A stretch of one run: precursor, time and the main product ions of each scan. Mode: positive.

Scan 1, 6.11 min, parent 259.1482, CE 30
200.2464   100; 54.4426   60; 147.0841   54; 96.3885   52; 176.7656   51; 68.7796   51; 53.1585   48

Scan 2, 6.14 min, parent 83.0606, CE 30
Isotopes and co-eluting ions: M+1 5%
83.0606   100; 56.0499   2

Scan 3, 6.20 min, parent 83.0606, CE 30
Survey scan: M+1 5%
83.0606   100; 56.0499   2

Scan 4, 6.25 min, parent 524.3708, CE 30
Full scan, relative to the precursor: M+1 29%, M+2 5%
59.0607   100; 524.3725   1

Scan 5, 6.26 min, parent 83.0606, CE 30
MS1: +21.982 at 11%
83.0606   100; 56.0500   2

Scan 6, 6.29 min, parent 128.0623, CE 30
128.0624   100; 125.6929   1; 102.1998   1; 67.5025   1

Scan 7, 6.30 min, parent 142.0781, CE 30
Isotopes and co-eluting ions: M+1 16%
142.0783   100; 86.0967   15; 96.0528   5; 55.9562   3

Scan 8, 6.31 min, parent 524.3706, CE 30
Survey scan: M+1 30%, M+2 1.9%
59.0607   100; 524.3699   1

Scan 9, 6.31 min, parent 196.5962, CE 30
95.0857   100; 84.0445   92; 81.0700   71

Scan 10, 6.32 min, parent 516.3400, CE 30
462.2682   100; 337.2534   51; 126.0223   31; 319.2430   20; 227.1436   14; 209.1331   12; 208.0643   11; 480.2787   9; 213.1642   9; 199.1487   8; 227.1802   8; 159.1173   6; 241.1958   4; 211.1486   4

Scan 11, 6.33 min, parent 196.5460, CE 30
84.0447   100; 81.0701   94; 95.0858   85

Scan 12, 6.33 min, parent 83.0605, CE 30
83.0606   100; 56.0499   2

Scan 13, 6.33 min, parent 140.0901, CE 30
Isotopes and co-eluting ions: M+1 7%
140.0901   100; 97.0842   8; 113.0791   3; 96.0446   1

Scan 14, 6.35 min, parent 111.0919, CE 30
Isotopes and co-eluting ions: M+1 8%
111.0919   100; 70.0654   20

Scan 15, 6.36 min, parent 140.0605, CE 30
97.0842   100; 113.0791   28; 140.0574   9; 140.0635   7

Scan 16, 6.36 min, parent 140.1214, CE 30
97.0842   100; 113.0791   32

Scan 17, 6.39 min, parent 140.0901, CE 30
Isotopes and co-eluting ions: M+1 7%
140.0901   100; 97.0842   7; 113.0791   2

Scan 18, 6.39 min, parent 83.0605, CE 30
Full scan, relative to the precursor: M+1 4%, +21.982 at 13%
83.0606   100; 56.0499   2

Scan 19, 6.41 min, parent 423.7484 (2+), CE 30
120.0811   100; 86.0966   69; 233.1656   32; 110.0716   30; 251.1507   20; 195.0880   14; 586.3351   14; 132.1023   14; 344.2035   12; 166.0615   10; 473.2540   8; 308.1722   8; 234.1247   6; 455.2401   6

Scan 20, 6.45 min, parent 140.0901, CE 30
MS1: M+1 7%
140.0901   100; 97.0842   7; 113.0791   2

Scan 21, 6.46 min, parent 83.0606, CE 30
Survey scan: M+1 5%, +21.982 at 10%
83.0606   100; 56.0499   2

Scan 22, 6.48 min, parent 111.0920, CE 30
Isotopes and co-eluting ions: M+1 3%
111.0919   100; 70.0654   22

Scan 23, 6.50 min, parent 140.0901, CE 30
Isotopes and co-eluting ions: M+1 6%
140.0902   100; 97.0842   8; 113.0792   2

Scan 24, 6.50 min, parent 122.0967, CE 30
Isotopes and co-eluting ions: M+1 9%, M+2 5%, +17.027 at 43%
122.0968   100; 79.0545   1

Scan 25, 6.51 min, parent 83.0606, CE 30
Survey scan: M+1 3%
83.0606   100; 56.0499   2

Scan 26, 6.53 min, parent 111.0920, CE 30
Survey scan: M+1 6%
111.0920   100; 70.0654   21

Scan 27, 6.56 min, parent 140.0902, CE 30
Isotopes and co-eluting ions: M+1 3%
140.0902   100; 97.0844   8; 113.0790   2; 96.0448   1; 106.0298   1

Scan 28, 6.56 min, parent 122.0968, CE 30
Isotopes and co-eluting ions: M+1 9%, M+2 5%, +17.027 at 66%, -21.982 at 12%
122.0968   100; 79.0545   1

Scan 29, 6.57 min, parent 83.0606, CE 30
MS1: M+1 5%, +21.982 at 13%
83.0606   100; 56.0499   3

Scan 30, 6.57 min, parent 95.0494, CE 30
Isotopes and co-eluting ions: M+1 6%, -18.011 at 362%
95.0495   100; 67.0545   18

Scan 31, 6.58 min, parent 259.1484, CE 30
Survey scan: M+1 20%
198.2256   100; 81.2956   33; 140.5296   29; 94.4010   27; 109.3138   26

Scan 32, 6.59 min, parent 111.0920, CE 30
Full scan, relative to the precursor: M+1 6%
111.0920   100; 70.0654   22

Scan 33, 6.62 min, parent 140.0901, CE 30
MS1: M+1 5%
140.0902   100; 97.0843   7; 113.0793   2; 93.1257   1

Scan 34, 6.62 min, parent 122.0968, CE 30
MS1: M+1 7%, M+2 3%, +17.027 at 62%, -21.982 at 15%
122.0968   100; 79.0545   1

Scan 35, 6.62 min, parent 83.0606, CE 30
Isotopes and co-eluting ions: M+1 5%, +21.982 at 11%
83.0606   100; 56.0499   2

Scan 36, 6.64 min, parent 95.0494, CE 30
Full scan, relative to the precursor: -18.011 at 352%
95.0495   100; 67.0545   14

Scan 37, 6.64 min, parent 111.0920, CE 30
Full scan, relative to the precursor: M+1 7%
111.0920   100; 70.0654   22

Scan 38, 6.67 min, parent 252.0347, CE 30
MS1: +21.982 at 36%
252.0346   100; 83.0219   10; 207.0120   7; 247.0163   4; 59.8963   4

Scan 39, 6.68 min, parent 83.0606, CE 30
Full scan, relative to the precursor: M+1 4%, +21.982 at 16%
83.0606   100; 56.0499   3

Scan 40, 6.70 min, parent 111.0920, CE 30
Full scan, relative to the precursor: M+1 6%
111.0920   100; 70.0654   22

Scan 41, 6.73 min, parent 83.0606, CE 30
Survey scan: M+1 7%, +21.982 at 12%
83.0606   100; 56.0500   2

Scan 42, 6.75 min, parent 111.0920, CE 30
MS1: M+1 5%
111.0920   100; 70.0654   22

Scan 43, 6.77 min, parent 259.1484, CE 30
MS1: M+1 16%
65.9579   100

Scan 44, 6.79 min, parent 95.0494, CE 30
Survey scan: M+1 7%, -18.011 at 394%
95.0494   100; 53.0388   7

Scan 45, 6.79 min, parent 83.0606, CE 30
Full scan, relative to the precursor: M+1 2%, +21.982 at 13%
83.0606   100; 56.0499   2

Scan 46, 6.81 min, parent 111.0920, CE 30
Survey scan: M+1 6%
111.0919   100; 70.0653   23

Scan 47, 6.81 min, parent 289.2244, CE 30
59.0608   100; 162.1051   7; 85.8724   7

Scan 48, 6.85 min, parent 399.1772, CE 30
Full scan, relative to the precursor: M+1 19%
162.0554   100

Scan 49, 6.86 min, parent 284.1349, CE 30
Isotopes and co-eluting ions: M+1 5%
196.6985   100; 196.6765   43; 86.0966   38; 81.7496   24; 259.6606   22; 112.6259   21; 268.4209   21; 105.4261   18; 175.5911   18; 84.4204   17

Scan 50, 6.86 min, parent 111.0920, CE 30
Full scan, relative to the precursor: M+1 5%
111.0920   100; 70.0653   23

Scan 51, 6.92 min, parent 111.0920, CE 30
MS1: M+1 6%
111.0920   100; 70.0654   22

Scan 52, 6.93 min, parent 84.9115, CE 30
84.9115   100

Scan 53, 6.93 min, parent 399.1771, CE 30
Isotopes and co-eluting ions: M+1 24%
162.0554   100; 354.1188   1

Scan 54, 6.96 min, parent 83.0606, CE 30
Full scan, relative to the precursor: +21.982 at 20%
83.0606   100; 56.0498   2

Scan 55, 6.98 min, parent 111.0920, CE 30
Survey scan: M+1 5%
111.0920   100; 70.0654   22

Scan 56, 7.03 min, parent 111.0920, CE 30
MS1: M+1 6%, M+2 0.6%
111.0920   100; 70.0654   23

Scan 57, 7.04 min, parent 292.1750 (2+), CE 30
85.0287   100; 222.6597   38; 60.0812   35; 95.0858   27; 93.0699   23; 81.0703   21; 91.0544   20; 201.6358   17; 168.6127   17; 133.1015   16; 79.0544   16; 88.0394   15; 67.0545   15; 107.0858   14

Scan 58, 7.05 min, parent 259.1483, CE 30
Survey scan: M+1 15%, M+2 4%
200.7907   100; 54.7800   79; 173.4342   77; 51.8686   75; 178.3687   75; 152.6130   75; 51.1811   74; 203.7730   72; 64.3786   66

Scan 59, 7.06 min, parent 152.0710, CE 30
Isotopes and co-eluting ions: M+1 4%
152.0710   100; 124.0762   1

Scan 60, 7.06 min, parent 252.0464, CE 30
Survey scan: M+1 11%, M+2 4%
202.1907   100; 183.8280   69; 189.9161   62; 139.0141   61

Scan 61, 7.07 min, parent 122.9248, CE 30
54.2414   100; 77.6882   85; 108.0060   83; 115.6250   73

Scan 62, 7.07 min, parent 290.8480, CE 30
122.9248   100; 206.8865   8

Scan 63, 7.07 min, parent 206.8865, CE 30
122.9249   100

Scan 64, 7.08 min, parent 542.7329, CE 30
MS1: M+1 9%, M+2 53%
122.9248   100; 206.8864   80; 290.8482   28; 206.9095   1

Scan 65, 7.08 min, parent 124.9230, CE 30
84.0446   100; 79.0075   84

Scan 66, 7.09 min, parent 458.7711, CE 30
122.9248   100; 206.8865   55; 290.8482   6; 206.9092   1

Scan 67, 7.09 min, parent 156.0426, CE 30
156.0426   100; 113.1076   43; 130.0629   14; 74.0965   10; 96.0809   2

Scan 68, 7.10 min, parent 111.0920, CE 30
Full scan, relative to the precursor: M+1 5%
111.0920   100; 70.0654   22

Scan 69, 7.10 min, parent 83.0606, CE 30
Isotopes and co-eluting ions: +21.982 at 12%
83.0605   100; 56.0499   1

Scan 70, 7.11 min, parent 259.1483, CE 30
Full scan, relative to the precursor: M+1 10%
247.4010   100; 60.1950   92; 82.1368   86; 172.5791   80; 205.2352   77; 55.8951   75; 56.6314   68

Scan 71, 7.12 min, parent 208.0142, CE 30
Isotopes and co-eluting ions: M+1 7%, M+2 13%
208.0142   100; 149.0599   3; 122.9246   2; 151.0698   2; 54.0189   2

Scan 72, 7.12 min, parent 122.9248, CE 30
123.1004   100; 123.0805   24; 123.0557   23; 123.0909   15

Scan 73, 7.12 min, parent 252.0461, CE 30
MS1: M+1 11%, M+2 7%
201.2071   100; 148.4055   60

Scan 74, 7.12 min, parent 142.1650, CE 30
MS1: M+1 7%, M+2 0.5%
142.1655   100; 86.0965   47; 96.0525   20; 109.1212   11; 82.9297   10

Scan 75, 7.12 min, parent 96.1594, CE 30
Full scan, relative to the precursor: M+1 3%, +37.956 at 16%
81.0575   100; 79.0543   20; 85.9887   16

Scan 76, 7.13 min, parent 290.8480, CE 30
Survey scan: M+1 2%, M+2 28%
122.9248   100; 206.8866   9

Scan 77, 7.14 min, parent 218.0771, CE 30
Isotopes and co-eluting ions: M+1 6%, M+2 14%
218.0773   100; 145.0007   6; 161.0263   4

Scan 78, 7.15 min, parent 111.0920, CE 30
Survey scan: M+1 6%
111.0920   100; 70.0654   20

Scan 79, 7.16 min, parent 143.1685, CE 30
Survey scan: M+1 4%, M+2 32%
100.1124   100; 95.0493   31; 72.0810   29; 58.0654   27

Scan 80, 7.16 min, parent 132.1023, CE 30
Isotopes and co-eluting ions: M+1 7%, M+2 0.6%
86.0967   100; 132.1024   2

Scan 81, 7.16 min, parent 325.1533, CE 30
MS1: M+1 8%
182.0584   100; 182.0316   1

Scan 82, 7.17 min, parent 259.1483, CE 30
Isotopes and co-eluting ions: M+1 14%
68.6630   100; 107.3849   75; 111.2261   75; 200.2791   73; 242.6562   72; 50.8521   68

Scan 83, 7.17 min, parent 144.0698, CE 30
84.0810   100; 58.0655   95; 102.0555   17; 144.0672   11

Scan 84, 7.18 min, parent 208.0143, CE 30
208.0143   100; 149.0601   57; 202.1728   35; 161.9588   29

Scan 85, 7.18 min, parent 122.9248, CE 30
67.1809   100

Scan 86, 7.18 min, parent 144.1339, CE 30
58.0655   100; 84.0810   95; 102.0553   19; 144.1367   13

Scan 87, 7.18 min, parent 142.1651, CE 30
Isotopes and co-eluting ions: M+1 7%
96.1594   100; 96.0520   2; 86.0968   2; 84.4731   2; 97.7152   2; 97.9584   2; 50.2782   1

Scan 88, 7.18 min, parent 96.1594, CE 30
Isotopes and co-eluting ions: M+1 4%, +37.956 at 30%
81.0576   100; 79.0546   37; 68.0498   18

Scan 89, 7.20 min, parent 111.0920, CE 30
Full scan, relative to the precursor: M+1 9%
111.0919   100; 70.0653   22

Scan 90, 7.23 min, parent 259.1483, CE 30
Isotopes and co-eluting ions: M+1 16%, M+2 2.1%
126.0666   100; 127.0698   79; 202.5981   75; 234.3290   63; 132.4236   58; 78.5912   53; 122.6374   53; 79.1685   51; 54.1942   46

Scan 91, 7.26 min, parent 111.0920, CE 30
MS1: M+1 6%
111.0919   100; 70.0653   22

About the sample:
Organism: Homo sapiens
Mass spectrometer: Thermo Q Exactive Plus Orbitrap
Sample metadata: material: jejunum lumen supernatant; time: time point 4; method: HILIC, positive mode; factor: Time point 4
Data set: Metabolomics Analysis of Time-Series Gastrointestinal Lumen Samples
